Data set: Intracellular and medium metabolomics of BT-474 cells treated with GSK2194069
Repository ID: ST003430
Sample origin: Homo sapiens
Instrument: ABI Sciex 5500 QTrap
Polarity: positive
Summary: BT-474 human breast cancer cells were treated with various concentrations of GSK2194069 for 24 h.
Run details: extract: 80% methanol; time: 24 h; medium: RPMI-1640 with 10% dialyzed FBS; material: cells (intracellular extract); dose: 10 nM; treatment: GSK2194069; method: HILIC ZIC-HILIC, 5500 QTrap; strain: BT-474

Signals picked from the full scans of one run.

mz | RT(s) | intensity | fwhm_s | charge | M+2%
86.096 | 265 | 5.8e6 | 25 | - | -
69.070 | 265 | 5.7e6 | 14 | - | -
122.027 | 351 | 8.9e4 | 11 | - | -
90.055 | 380 | 8.2e6 | 18 | - | -
90.055 | 402 | 4.5e5 | 11 | - | -
76.039 | 414 | 2.3e6 | 11 | - | -
122.027 | 460 | 3.6e4 | 61 | - | -
60.080 | 605 | 1.6e6 | 18 | - | -
